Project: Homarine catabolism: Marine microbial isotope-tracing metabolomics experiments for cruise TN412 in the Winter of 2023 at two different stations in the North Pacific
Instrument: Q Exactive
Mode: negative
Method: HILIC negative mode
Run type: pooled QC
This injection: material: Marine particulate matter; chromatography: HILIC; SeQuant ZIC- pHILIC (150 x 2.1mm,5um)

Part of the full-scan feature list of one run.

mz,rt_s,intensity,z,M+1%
143.035,160,5.1e4,-,-
176.094,160,4.7e4,-,-
163.062,161,3.9e5,-,-
66.009,161,3.2e5,-,-
134.071,161,1.8e5,-,-
161.083,161,1.4e5,-,-
200.094,161,1.2e5,-,-
146.035,161,8.6e4,-,-
191.093,161,8.5e4,-,-
174.067,161,8.2e4,-,-
196.062,161,7.4e4,-,-
94.040,161,6.2e4,-,-
134.059,161,5.9e4,-,-
230.105,161,5.1e4,-,-
210.078,162,7.5e4,-,-
76.003,162,5.9e4,-,-
237.089,162,5.5e4,-,-
138.030,162,5.5e4,-,-
243.100,162,4.4e4,-,-
115.050,162,4.3e4,-,-
84.044,164,1.3e5,-,-
104.024,164,1.2e5,-,-
151.062,164,6.4e4,-,-
166.062,164,5.4e4,-,-
109.051,164,5.3e4,-,-
176.082,164,5.0e4,-,-
109.941,164,4.7e4,-,-
146.024,165,4.8e4,-,-
95.975,165,4.7e4,-,-
61.036,166,7.5e4,-,-
568.814,166,4.9e4,-,-
61.001,167,3.5e5,-,-
442.853,167,5.5e4,-,-
453.851,167,5.3e4,-,-
654.785,167,5.2e4,-,-
157.086,167,4.2e4,-,-
212.017,168,5.1e4,-,-
114.935,168,4.8e4,-,-
154.998,169,4.9e4,-,-
122.035,173,8.9e4,-,-
114.935,173,6.3e4,-,-
71.013,174,4.5e4,-,-
122.071,175,5.0e4,-,-
337.906,176,6.1e4,-,-
152.986,176,4.6e4,-,-
212.133,177,4.4e4,-,-
84.019,178,6.8e4,-,-
116.933,178,4.7e4,-,-
214.081,178,1.5e5,-,-
199.170,178,4.5e4,-,-
147.067,180,4.4e5,-,-
150.066,180,4.2e5,-,-
110.035,180,4.1e5,-,-
138.066,180,3.7e5,-,-
65.997,180,3.6e5,-,-
159.067,180,3.4e5,-,-
186.078,180,3.3e5,-,-
177.078,180,3.0e5,-,-
135.067,180,3.0e5,-,-
97.040,180,3.0e5,-,-
134.071,180,2.8e5,-,-
67.029,180,2.8e5,-,-
108.019,180,2.8e5,-,-
149.046,180,2.7e5,-,-
108.056,180,2.7e5,-,-
175.062,180,2.7e5,-,-
121.040,180,2.4e5,-,-
162.067,180,2.2e5,-,-
125.035,180,2.2e5,-,-
172.062,180,2.1e5,-,-
111.019,180,2.1e5,-,-
162.078,180,2.0e5,-,-
189.078,180,1.9e5,-,-
69.008,180,1.8e5,-,-
198.078,180,1.7e5,-,-
190.073,180,1.6e5,-,-
225.089,180,1.6e5,-,-
104.024,180,1.5e5,-,-
164.082,180,1.5e5,-,-
160.062,180,1.5e5,-,-
123.067,180,1.4e5,-,-
133.040,180,1.3e5,-,-
174.078,180,1.3e5,-,-
185.083,180,1.2e5,-,-
94.040,180,1.2e5,-,-
187.062,180,1.2e5,-,-
94.029,180,1.2e5,-,-
98.035,180,1.2e5,-,-
158.047,180,1.1e5,-,-
173.046,180,1.1e5,-,-
113.035,180,9.9e4,-,-
184.062,180,9.5e4,-,-
183.067,180,8.5e4,-,-
239.106,180,7.6e4,-,-
87.008,180,6.3e4,-,-
139.050,180,6.1e4,-,-
142.040,180,6.1e4,-,-
127.050,180,4.8e4,-,-
171.138,181,6.4e4,-,-
61.017,183,1.5e5,-,-
211.912,183,4.8e4,-,-
453.850,184,5.3e4,-,-
124.001,184,4.5e4,-,-
462.850,185,5.8e4,-,-
124.990,188,6.9e4,-,-
61.027,189,6.4e4,-,-
184.007,190,4.5e4,-,-
473.283,190,4.4e4,-,-
121.029,191,3.2e5,-,-
214.081,191,1.7e5,-,-
568.813,191,5.2e4,-,-
61.006,192,5.3e4,-,-
654.784,197,4.6e4,-,-
61.017,198,3.9e5,-,-
61.001,198,2.3e5,-,-
114.935,198,7.0e4,-,-
293.176,198,6.0e4,-,-
212.236,198,4.6e4,-,-
151.039,198,4.4e4,-,-
515.832,199,5.9e4,-,-
127.003,199,5.7e4,-,-
161.046,199,4.5e4,-,-
209.045,200,4.5e4,-,-
93.017,200,4.4e4,-,-
115.039,202,4.9e4,-,-
250.921,203,5.8e4,-,-
61.027,205,6.4e4,-,-
129.055,205,5.3e4,-,-
122.035,206,1.7e5,-,-
61.002,208,1.9e5,-,-
61.115,208,1.5e5,-,-
495.836,208,4.8e4,-,-
182.012,209,9.4e4,-,-
170.996,209,6.0e4,-,-
685.776,209,5.5e4,-,-
101.980,209,4.8e4,-,-
90.970,209,4.6e4,-,-
61.027,211,5.8e4,-,-
87.008,211,5.0e4,-,-
109.051,211,4.7e4,-,-
265.130,212,5.8e4,-,-
61.027,214,6.9e4,-,-
74.993,216,2.0e5,-,-
127.050,216,4.8e4,-,-
122.035,217,1.6e5,-,-
174.067,217,5.7e4,-,-
72.008,217,5.3e4,-,-
462.850,217,5.2e4,-,-
579.811,218,6.1e4,-,-
515.832,218,5.9e4,-,-
442.853,218,4.7e4,-,-
133.991,220,7.4e4,-,-
140.046,220,5.1e4,-,-
196.910,221,1.4e5,-,-
157.086,221,4.3e4,-,-
214.080,222,1.5e5,-,-
126.904,222,6.2e4,-,-
311.169,222,4.4e4,-,-
215.010,224,5.3e4,-,-
99.008,226,4.3e4,-,-
82.029,227,4.4e5,-,-
108.019,227,2.4e5,-,-
119.060,227,1.2e5,-,-
84.044,227,1.2e5,-,-
114.019,227,1.1e5,-,-
164.082,227,1.1e5,-,-
104.024,227,1.1e5,-,-
117.020,227,8.0e4,-,-
164.046,227,7.5e4,-,-
187.073,227,6.9e4,-,-
94.004,227,6.9e4,-,-
61.001,228,2.6e5,-,-
96.008,228,5.1e4,-,-
61.017,229,4.1e5,-,-
193.073,229,5.5e4,-,-
124.001,229,4.5e4,-,-
212.236,230,4.2e4,-,-
71.013,233,4.4e4,-,-
124.051,234,4.5e5,-,-
95.024,234,3.3e5,-,-
135.067,234,2.8e5,-,-
121.040,234,2.0e5,-,-
99.019,234,2.0e5,-,-
69.008,234,2.0e5,-,-
97.040,234,2.0e5,-,-
161.046,234,1.7e5,-,-
202.073,234,1.3e5,-,-
127.050,234,1.1e5,-,-
113.035,234,1.1e5,-,-
140.046,234,1.0e5,-,-
94.040,234,1.0e5,-,-
146.035,234,1.0e5,-,-
84.019,234,9.6e4,-,-
123.067,234,9.4e4,-,-
139.050,234,9.3e4,-,-
135.030,234,9.3e4,-,-
84.027,234,7.6e4,-,-
123.019,234,6.9e4,-,-
85.039,234,6.6e4,-,-
179.057,234,6.5e4,-,-
